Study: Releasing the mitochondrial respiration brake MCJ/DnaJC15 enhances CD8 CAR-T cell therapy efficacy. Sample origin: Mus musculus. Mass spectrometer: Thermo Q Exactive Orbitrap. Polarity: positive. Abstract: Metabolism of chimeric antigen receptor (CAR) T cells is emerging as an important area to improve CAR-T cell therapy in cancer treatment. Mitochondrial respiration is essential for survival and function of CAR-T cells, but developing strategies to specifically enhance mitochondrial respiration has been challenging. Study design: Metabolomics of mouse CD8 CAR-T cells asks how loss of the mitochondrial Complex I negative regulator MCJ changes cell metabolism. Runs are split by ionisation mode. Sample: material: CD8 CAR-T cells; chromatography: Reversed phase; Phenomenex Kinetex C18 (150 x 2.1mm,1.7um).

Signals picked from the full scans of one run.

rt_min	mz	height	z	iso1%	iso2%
0.92	179.990	1.2e5	-	-	-
0.92	189.073	1.0e5	-	-	-
0.92	114.055	8.0e4	-	-	-
0.92	144.024	7.2e4	-	-	-
0.92	146.019	4.3e4	-	-	-
0.93	110.522	1.1e5	-	-	-
0.93	157.998	5.4e4	-	-	-
0.93	112.519	4.0e4	-	-	-
0.93	164.030	3.9e4	-	-	-
0.93	172.956	3.2e5	-	-	-
0.93	171.063	7.5e4	-	-	-
0.93	366.133	6.1e4	-	-	-
0.93	184.969	4.1e4	-	-	-
0.94	238.928	5.5e4	-	-	-
0.94	73.532	4.2e5	-	-	-
0.94	149.940	4.1e4	-	-	-
0.94	112.018	3.3e5	-	-	-
0.94	297.057	2.0e5	-	-	-
0.94	159.962	7.3e4	-	-	-
0.94	250.956	4.2e4	-	-	-
0.95	154.990	3.9e5	-	-	-
0.95	284.099	7.8e4	-	-	-
0.96	110.522	1.2e5	-	-	-
0.96	291.070	3.7e4	-	-	-
0.96	137.046	9.1e4	-	-	-
0.96	69.070	8.3e4	-	-	-
0.96	269.088	7.4e4	-	-	-
0.96	115.076	5.7e4	-	-	-
0.97	130.905	7.1e4	-	-	-
0.97	157.999	6.2e4	-	-	-
0.97	194.966	5.7e4	-	-	-
0.97	204.089	4.2e4	-	-	-
0.97	186.956	1.0e6	-	-	-
0.97	141.959	9.8e5	-	-	-
0.97	207.985	4.7e5	-	-	-
0.97	156.966	1.9e5	-	-	-
0.97	154.967	8.4e4	-	-	-
0.97	182.962	5.3e4	-	-	-
0.98	111.020	8.1e5	-	-	-
0.98	259.120	5.1e4	-	-	-
